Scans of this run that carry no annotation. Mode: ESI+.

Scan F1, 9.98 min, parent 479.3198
LARGE (above 30% of base peak)	479.324
MEDIUM (10-30%)	98.983
SMALL (below 10%)	80.945 107.956 134.088 226.919 236.207 240.969 267.163 273.183 299.305 311.120 313.146 359.210 410.271 429.358 431.324 432.349 465.378 476.204 476.354 476.514 477.260 477.315

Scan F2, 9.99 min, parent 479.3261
LARGE (above 30% of base peak)	479.325
MEDIUM (10-30%)	124.936 311.140 477.291
SMALL (below 10%)	87.039 98.984 137.133 177.108 181.160 208.038 229.221 243.240 251.130 312.140 345.211 433.231 443.789

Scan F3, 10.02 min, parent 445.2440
LARGE (above 30% of base peak)	443.337 445.240
MEDIUM (10-30%)	399.236
SMALL (below 10%)	90.974 140.977 156.089 195.042 205.136 295.197 344.319 345.243 360.351 370.329 400.235 401.222 402.920 404.992 419.975 420.997 421.116 425.318 442.332 443.256 443.290 443.384

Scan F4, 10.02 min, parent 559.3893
LARGE (above 30% of base peak)	87.043 91.061 320.213 371.236 435.295 515.316 519.262 555.289 557.363
MEDIUM (10-30%)	124.085 125.023 127.110 139.923 195.134 202.243 209.113 228.220 241.103 293.149 323.184 354.237 361.105 400.226 458.280 459.299 470.309 513.328 524.329

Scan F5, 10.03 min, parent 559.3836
LARGE (above 30% of base peak)	559.381
SMALL (below 10%)	79.050 99.078 111.115 149.131 164.084 184.887 237.111 250.859 261.177 264.271 277.215 280.959 283.162 319.271 378.050 457.277 473.292 514.374 515.311 517.319 529.729 556.293 556.330 556.369 557.173 557.378 557.447

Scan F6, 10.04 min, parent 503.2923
LARGE (above 30% of base peak)	203.103 358.184 362.891 367.204 398.265 433.246 457.283 475.687 501.282 501.335 501.372
MEDIUM (10-30%)	222.979 268.793 311.296 411.272 415.224 458.264 501.475

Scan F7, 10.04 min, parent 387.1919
LARGE (above 30% of base peak)	341.189 385.265 385.298
MEDIUM (10-30%)	219.077 318.988 368.353

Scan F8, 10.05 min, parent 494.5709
LARGE (above 30% of base peak)	494.567
SMALL (below 10%)	119.084 155.071 176.149 201.161 203.120 231.800 246.211 270.311 271.797 317.773 327.201 363.850 399.790 413.317 435.277 454.130 455.018 460.696 484.789 487.810 490.082 491.291 492.422 492.554

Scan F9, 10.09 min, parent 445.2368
LARGE (above 30% of base peak)	445.239
MEDIUM (10-30%)	443.214 443.319
SMALL (below 10%)	110.102 140.044 181.998 217.092 223.096 239.079 270.233 277.954 341.195 399.226 427.256 442.376

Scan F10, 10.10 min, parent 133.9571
LARGE (above 30% of base peak)	123.962
MEDIUM (10-30%)	133.959
SMALL (below 10%)	122.966

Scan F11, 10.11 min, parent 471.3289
LARGE (above 30% of base peak)	471.326
SMALL (below 10%)	90.975 121.098 162.051 172.161 184.216 206.089 405.229 427.302 441.302 446.901 463.539 468.332 468.408 468.542 468.957 469.285 469.426

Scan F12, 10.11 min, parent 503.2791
LARGE (above 30% of base peak)	503.282
MEDIUM (10-30%)	457.268 501.335
SMALL (below 10%)	100.949 102.042 117.079 164.920 168.073 212.103 254.972 259.047 341.177 346.985 399.240 435.181 445.374 500.354 501.386 501.451

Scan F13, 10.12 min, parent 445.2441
LARGE (above 30% of base peak)	445.240
MEDIUM (10-30%)	399.230 443.304
SMALL (below 10%)	140.040 189.137 195.083 206.223 265.167 341.201 443.263

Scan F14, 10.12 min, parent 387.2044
LARGE (above 30% of base peak)	385.247 385.294
MEDIUM (10-30%)	217.105 218.916 251.199 262.923 283.157 341.197 385.019

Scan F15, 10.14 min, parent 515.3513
LARGE (above 30% of base peak)	515.353
SMALL (below 10%)	102.093 410.817 436.977 445.732 473.332 513.336 513.366 513.404 513.491

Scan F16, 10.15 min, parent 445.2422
LARGE (above 30% of base peak)	445.238
MEDIUM (10-30%)	399.232 443.294 443.338
SMALL (below 10%)	175.149 177.087 289.102 319.221 341.189 357.177 427.364 440.142 442.391 442.435 443.089 443.256

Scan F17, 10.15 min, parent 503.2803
LARGE (above 30% of base peak)	503.282
MEDIUM (10-30%)	457.269 466.944 501.359
SMALL (below 10%)	232.057 311.288 327.236 353.221 371.362 399.231 411.283 437.218 445.168 445.246 457.307 458.271 467.447 500.524 501.415 501.469 501.514

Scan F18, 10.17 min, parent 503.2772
LARGE (above 30% of base peak)	503.283
MEDIUM (10-30%)	457.289 501.362
SMALL (below 10%)	124.928 230.988 331.198 342.182 399.253 434.002 437.200 451.414 458.279 459.295 460.291 500.316 501.310

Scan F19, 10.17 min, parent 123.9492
LARGE (above 30% of base peak)	83.058 92.928 101.949 107.059 121.963

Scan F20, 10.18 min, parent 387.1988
LARGE (above 30% of base peak)	387.195
MEDIUM (10-30%)	385.256 385.287
SMALL (below 10%)	95.081 212.953 219.206 255.244 283.152 311.251 318.966 341.191 342.215 385.219

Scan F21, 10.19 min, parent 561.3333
LARGE (above 30% of base peak)	559.381
MEDIUM (10-30%)	559.522
SMALL (below 10%)	139.070 142.062 173.152 226.118 262.248 282.275 317.881 380.284 457.279 469.313 470.329 515.337 516.331 519.268 521.031 521.260 533.325 544.321 559.130 559.443

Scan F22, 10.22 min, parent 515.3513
LARGE (above 30% of base peak)	515.356
SMALL (below 10%)	98.982 109.100 146.116 191.171 201.162 203.182 256.267 283.782 302.994 311.141 312.263 322.824 327.197 400.394 411.269 469.315 475.281 499.419 508.836 512.117 512.421 513.231 513.282 513.392

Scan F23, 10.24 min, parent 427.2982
LARGE (above 30% of base peak)	427.303
MEDIUM (10-30%)	133.100 153.061 165.092 425.323
SMALL (below 10%)	191.167 422.970

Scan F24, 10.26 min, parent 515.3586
LARGE (above 30% of base peak)	515.353
SMALL (below 10%)	85.098 244.070 310.189 344.998 419.955 451.006 469.314 470.319 512.386 512.506 512.794 513.320 513.517

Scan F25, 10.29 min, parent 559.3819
LARGE (above 30% of base peak)	559.381
SMALL (below 10%)	83.088 87.041 89.061 97.099 111.114 113.106 163.148 173.118 191.140 203.119 207.017 221.227 256.158 261.177 275.233 281.246 283.261 366.280 415.251 469.343 515.324 515.817 517.332 519.283 522.269 556.365 557.445

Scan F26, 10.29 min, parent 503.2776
LARGE (above 30% of base peak)	503.282
SMALL (below 10%)	89.058 178.115 189.105 226.112 273.941 283.268 287.121 316.864 329.190 415.207 441.718 457.275 458.281 466.394 500.348 501.215 501.267 501.343 501.386

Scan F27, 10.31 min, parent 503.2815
LARGE (above 30% of base peak)	503.282
MEDIUM (10-30%)	399.233 501.371
SMALL (below 10%)	337.231 400.223 406.686 412.314 437.187 444.322 455.299 457.285 458.278 501.229 501.319 501.414

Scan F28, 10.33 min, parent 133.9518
LARGE (above 30% of base peak)	123.963

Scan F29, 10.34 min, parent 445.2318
LARGE (above 30% of base peak)	399.232 443.307
MEDIUM (10-30%)	125.085 181.088 197.039 261.109 281.170 313.106 353.174 371.230 388.236 389.336 400.234 400.907 442.362 443.189

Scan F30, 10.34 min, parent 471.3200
LARGE (above 30% of base peak)	93.069 161.109 193.079 199.044 226.902 293.074 307.257 432.979 466.808 468.358 468.418 469.317 469.382 469.471 469.543

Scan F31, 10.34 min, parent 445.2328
LARGE (above 30% of base peak)	443.296 445.238
MEDIUM (10-30%)	399.236 443.338
SMALL (below 10%)	87.045 90.974 283.266 285.178 341.194 353.235 371.004 376.964 379.191 382.081 385.103 388.928 389.708 404.024 417.141

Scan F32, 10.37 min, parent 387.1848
LARGE (above 30% of base peak)	115.051 341.189 385.267
MEDIUM (10-30%)	205.015 295.180 347.371 385.149

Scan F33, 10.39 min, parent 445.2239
LARGE (above 30% of base peak)	399.245 443.304
MEDIUM (10-30%)	259.827 298.017 299.129 377.264 390.702 400.234 443.261 443.453
SMALL (below 10%)	235.137 443.210

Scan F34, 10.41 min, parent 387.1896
LARGE (above 30% of base peak)	283.149 341.194 385.254 385.288
MEDIUM (10-30%)	83.088 91.053 143.105 180.093 220.859 295.188 316.973 331.954 342.195

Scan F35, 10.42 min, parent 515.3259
LARGE (above 30% of base peak)	84.043 130.082 181.119 205.153 221.086 256.261 284.199 290.101 340.908 364.090 374.228 399.229 467.191 469.345 496.843 512.398 512.511 513.347 513.382

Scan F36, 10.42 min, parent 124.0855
LARGE (above 30% of base peak)	124.086
SMALL (below 10%)	100.948 107.060

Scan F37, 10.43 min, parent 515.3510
LARGE (above 30% of base peak)	515.355
SMALL (below 10%)	141.167 157.100 175.100 179.070 210.994 223.245 347.130 416.503 469.328 470.318 513.509

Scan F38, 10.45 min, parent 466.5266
LARGE (above 30% of base peak)	89.057 152.143 212.231 227.187 239.152 243.274 247.882 255.240 283.166 377.960 384.952 405.259 407.211 464.299 464.512 464.967

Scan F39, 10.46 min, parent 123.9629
LARGE (above 30% of base peak)	123.963
SMALL (below 10%)	83.062

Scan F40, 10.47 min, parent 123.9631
LARGE (above 30% of base peak)	123.963
SMALL (below 10%)	107.057

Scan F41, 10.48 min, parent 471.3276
LARGE (above 30% of base peak)	471.330
SMALL (below 10%)	91.029 187.035 209.119 231.090 351.182 353.252 406.322 427.254 454.249 454.306 468.420 468.520 469.225 469.315 469.421 469.455

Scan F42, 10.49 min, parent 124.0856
LARGE (above 30% of base peak)	124.087
SMALL (below 10%)	84.056

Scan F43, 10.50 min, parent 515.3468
LARGE (above 30% of base peak)	515.354
SMALL (below 10%)	82.063 206.113 284.260 311.090 353.230 378.989 445.241 467.367 469.306 513.378 513.507 513.696

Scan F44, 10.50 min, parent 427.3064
LARGE (above 30% of base peak)	427.303
MEDIUM (10-30%)	424.490 425.196
SMALL (below 10%)	87.037 184.888 216.089 285.343 303.265 405.973

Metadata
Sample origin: Homo sapiens
MS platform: maXis
Study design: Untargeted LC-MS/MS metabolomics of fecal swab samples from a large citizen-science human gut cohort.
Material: feces
Clinical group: unhealthy (not otherwise specified)
Extract: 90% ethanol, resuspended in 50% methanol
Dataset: AmericanGut3K dataset
Repository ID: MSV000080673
